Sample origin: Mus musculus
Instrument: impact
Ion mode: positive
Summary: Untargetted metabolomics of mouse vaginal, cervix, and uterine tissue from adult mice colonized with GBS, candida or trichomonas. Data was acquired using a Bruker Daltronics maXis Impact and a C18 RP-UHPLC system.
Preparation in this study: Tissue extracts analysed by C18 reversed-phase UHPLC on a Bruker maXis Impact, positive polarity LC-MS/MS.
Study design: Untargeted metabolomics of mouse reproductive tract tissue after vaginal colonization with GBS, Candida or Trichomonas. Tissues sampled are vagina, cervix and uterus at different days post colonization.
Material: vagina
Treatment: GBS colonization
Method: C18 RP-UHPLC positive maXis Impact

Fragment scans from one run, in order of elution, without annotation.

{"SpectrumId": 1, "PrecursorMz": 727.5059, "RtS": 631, "mass": [727.503,648.554,649.553,226.948,725.494,685.441,148.997,90.974], "h": [1.00,0.22,0.11,0.08,0.07,0.06,0.04,0.03]}

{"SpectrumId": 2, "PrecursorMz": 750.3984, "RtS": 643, "mass": [709.374,711.375,710.379,712.373,226.950,216.923,158.962,265.961,747.484,750.408,711.213,713.379,361.269,218.918,243.938,709.218,90.976,184.073,121.101,693.351], "h": [1.00,0.48,0.44,0.17,0.05,0.03,0.03,0.02,0.02,0.02,0.02,0.02,0.01,0.01,0.01,0.01,0.01,0.01,0.01,0.01]}

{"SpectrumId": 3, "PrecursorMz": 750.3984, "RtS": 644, "mass": [709.374,711.373,710.379,712.378,713.374,226.947,750.399,216.918,158.963,747.485,709.222,265.962,362.273,693.344,653.308,361.268,748.492], "h": [1.00,0.47,0.46,0.17,0.03,0.03,0.03,0.02,0.02,0.02,0.02,0.01,0.01,0.01,0.01,0.01,0.01]}

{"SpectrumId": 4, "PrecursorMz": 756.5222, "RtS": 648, "mass": [712.379,756.524,713.379,226.950,184.072,711.373,216.919,158.965,265.962,753.414,420.879,754.473,361.271,714.385,352.893], "h": [1.00,0.70,0.28,0.21,0.18,0.16,0.07,0.07,0.05,0.04,0.04,0.04,0.03,0.03,0.03]}

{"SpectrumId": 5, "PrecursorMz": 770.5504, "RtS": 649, "mass": [311.293,770.552,283.260,226.949,368.350,340.318,284.264,362.923,312.295,646.572,430.912,369.354,408.341,341.324,265.956,370.354,313.302,380.317,311.248,294.933,158.958,381.321,227.948,709.507], "h": [1.00,0.96,0.92,0.71,0.50,0.38,0.19,0.17,0.14,0.14,0.12,0.10,0.09,0.08,0.08,0.06,0.06,0.06,0.05,0.05,0.05,0.04,0.04,0.04]}

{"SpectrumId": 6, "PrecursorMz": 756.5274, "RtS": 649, "mass": [712.376,756.525,184.071,713.384,711.373,226.948,216.920,714.384,265.963,753.409], "h": [1.00,0.68,0.22,0.22,0.15,0.09,0.07,0.04,0.03,0.03]}

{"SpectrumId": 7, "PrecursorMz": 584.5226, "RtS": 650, "mass": [255.229,584.521,256.232,311.290,227.198,199.167,226.948,283.257,243.940,312.297,158.958,228.202,284.269,282.278], "h": [1.00,0.22,0.21,0.19,0.19,0.19,0.14,0.13,0.05,0.04,0.04,0.04,0.04,0.03]}

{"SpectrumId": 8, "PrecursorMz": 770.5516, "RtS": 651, "mass": [226.948,283.262,770.553,311.290,368.353,340.319,312.293,430.912,362.927,158.963,284.260,294.938,227.954,129.985,265.955,369.360,164.007,370.363], "h": [1.00,0.77,0.70,0.47,0.34,0.17,0.16,0.13,0.12,0.11,0.11,0.09,0.08,0.07,0.07,0.06,0.06,0.05]}

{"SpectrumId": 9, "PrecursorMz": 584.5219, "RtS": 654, "mass": [255.229,584.520,311.292,226.948,256.233,199.167,283.260,227.199,158.963,284.264,90.978,129.987,243.936], "h": [1.00,0.37,0.30,0.29,0.26,0.25,0.23,0.21,0.19,0.07,0.07,0.06,0.06]}

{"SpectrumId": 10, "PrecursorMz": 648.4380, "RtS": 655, "mass": [648.440,226.948,347.167,129.987,265.956,441.287,216.921,175.947], "h": [1.00,0.10,0.06,0.04,0.04,0.04,0.03,0.03]}

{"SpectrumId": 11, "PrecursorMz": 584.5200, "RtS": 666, "mass": [255.229,584.526,283.261,311.292,256.233,199.167,227.198,158.963,226.948,312.295,90.976,243.943,107.966,175.953,129.988,200.172], "h": [1.00,0.25,0.22,0.21,0.19,0.19,0.18,0.16,0.16,0.06,0.05,0.05,0.05,0.04,0.04,0.04]}

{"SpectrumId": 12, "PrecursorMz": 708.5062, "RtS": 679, "mass": [607.388,551.327,663.451,495.263,608.392,664.454,552.327,496.268,265.961,226.947,439.202,158.964,609.391,129.988,553.335,665.460,708.502,216.923,439.156,497.262,304.976,664.383,496.222], "h": [1.00,0.95,0.73,0.51,0.45,0.38,0.32,0.16,0.14,0.12,0.10,0.08,0.08,0.07,0.07,0.05,0.05,0.04,0.04,0.04,0.03,0.03,0.03]}

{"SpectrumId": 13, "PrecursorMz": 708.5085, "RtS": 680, "mass": [551.326,607.386,663.450,495.265,664.451,608.393,552.330,496.266,226.949,265.961,609.395,665.461,439.202,129.987,553.331,705.487,158.964], "h": [1.00,0.98,0.92,0.87,0.57,0.47,0.35,0.23,0.14,0.13,0.13,0.11,0.09,0.08,0.07,0.04,0.04]}

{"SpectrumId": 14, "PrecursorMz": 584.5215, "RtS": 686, "mass": [255.231,584.523,283.263,199.168,227.199,311.292,158.964,226.949,256.233,282.276,175.953,299.302,312.295,129.988,284.268,228.198,581.369,90.978,243.940,107.967,582.369], "h": [1.00,0.23,0.20,0.20,0.18,0.18,0.15,0.13,0.12,0.09,0.05,0.04,0.04,0.04,0.03,0.03,0.03,0.03,0.02,0.02,0.02]}

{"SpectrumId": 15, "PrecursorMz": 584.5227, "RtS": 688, "mass": [255.230,584.525,199.169,311.290,227.199,226.951,158.964,283.260,256.232,243.938,312.297,107.967,90.978,228.205,282.276,284.268,200.173,281.297,299.300,300.312,199.142,282.236], "h": [1.00,0.28,0.25,0.22,0.21,0.17,0.13,0.12,0.10,0.07,0.07,0.06,0.05,0.04,0.04,0.03,0.03,0.03,0.02,0.02,0.02,0.02]}

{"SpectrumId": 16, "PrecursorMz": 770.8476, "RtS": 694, "mass": [226.950,158.963,362.926,430.914,265.960,90.977,294.939,727.463,164.006,750.499,629.488,401.935,129.986,768.570,385.272], "h": [1.00,0.21,0.21,0.11,0.07,0.05,0.04,0.04,0.04,0.03,0.03,0.02,0.02,0.02,0.02]}

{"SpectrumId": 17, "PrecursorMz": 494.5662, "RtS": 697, "mass": [494.565,158.963,90.977,226.950,492.555,242.276,270.314,85.098], "h": [1.00,0.19,0.13,0.13,0.05,0.02,0.02,0.02]}

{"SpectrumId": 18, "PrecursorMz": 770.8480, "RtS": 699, "mass": [226.950,362.926,158.963,265.961,430.911,294.936,90.978,227.959,498.900,197.975,431.915,401.934,385.269], "h": [1.00,0.25,0.15,0.14,0.12,0.07,0.06,0.03,0.03,0.02,0.02,0.02,0.02]}

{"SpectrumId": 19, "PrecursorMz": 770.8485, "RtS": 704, "mass": [226.950,362.924,158.963,430.909,265.959,294.938,90.977,498.899,129.988,227.958,159.968,626.524,379.915], "h": [1.00,0.17,0.17,0.14,0.08,0.04,0.04,0.03,0.03,0.02,0.02,0.02,0.02]}

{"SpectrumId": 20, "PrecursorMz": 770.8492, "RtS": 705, "mass": [226.950,362.926,158.964,430.913,265.961,294.936,498.898,90.976,129.988,164.009,727.462,728.467,227.955,363.935,629.498], "h": [1.00,0.21,0.16,0.15,0.08,0.07,0.05,0.04,0.03,0.03,0.03,0.02,0.02,0.02,0.02]}

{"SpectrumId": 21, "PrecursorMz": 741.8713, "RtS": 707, "mass": [226.950,265.961,158.965,129.987,197.971,401.934,599.500,362.927,469.923,294.932,90.977,266.962,333.954,200.955], "h": [1.00,0.98,0.19,0.19,0.14,0.14,0.12,0.09,0.08,0.07,0.06,0.06,0.05,0.05]}

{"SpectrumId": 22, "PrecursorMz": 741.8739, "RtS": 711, "mass": [265.962,226.950,129.987,158.965,197.975,90.978,333.947,401.934,362.922,200.950,599.492,600.509,265.930,294.942,430.904,266.964], "h": [1.00,0.84,0.31,0.23,0.12,0.10,0.09,0.08,0.06,0.06,0.06,0.06,0.05,0.05,0.05,0.05]}

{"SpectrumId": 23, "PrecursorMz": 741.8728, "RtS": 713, "mass": [265.962,226.950,158.963,129.988,197.974,401.938,469.925,90.977,599.506,430.912,362.930,738.540,266.970,200.951], "h": [1.00,0.58,0.19,0.15,0.11,0.10,0.09,0.08,0.07,0.07,0.06,0.05,0.05,0.04]}

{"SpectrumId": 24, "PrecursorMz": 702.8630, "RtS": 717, "mass": [226.950,158.963,362.925,90.978,265.960,227.954,430.911,294.938,228.955,129.987,339.284,184.074], "h": [1.00,0.24,0.13,0.09,0.05,0.04,0.03,0.03,0.02,0.02,0.02,0.01]}

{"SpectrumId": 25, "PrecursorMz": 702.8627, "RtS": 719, "mass": [226.950,158.964,362.924,90.978,430.914,294.941,265.961,227.954,129.986,228.955,339.231,159.967,339.287], "h": [1.00,0.32,0.13,0.07,0.05,0.05,0.05,0.04,0.03,0.03,0.01,0.01,0.01]}

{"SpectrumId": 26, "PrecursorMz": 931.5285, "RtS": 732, "mass": [931.526,286.990,226.951,430.909,304.999,524.828,793.497,929.517,158.964,456.843,592.816,283.018,362.928,420.887,287.994,566.887,388.849,488.871,90.978,797.519,294.936,216.921,457.835,863.477,702.858,320.871,556.860,647.251], "h": [1.00,0.94,0.38,0.13,0.10,0.10,0.10,0.10,0.09,0.07,0.07,0.07,0.06,0.06,0.06,0.06,0.05,0.05,0.05,0.04,0.04,0.04,0.04,0.04,0.03,0.03,0.03,0.03]}

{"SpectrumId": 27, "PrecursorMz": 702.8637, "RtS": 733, "mass": [226.951,158.964,362.926,90.978,184.072,430.911,294.940,227.952,228.955,295.943,498.898,339.292], "h": [1.00,0.26,0.17,0.10,0.06,0.05,0.05,0.05,0.01,0.01,0.01,0.01]}

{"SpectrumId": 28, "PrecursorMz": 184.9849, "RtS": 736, "mass": [116.972,97.970,131.974,113.964,118.967,117.979,126.969,136.953,118.943,127.975,115.980,119.976,98.970,141.958,93.957,159.969,102.958,90.948,57.941,128.938,128.960,56.947,148.961,55.940,72.940,120.943,134.984,141.982], "h": [1.00,0.45,0.39,0.37,0.27,0.23,0.21,0.18,0.14,0.09,0.08,0.07,0.07,0.06,0.05,0.05,0.05,0.04,0.04,0.04,0.04,0.03,0.03,0.03,0.03,0.03,0.03,0.03]}
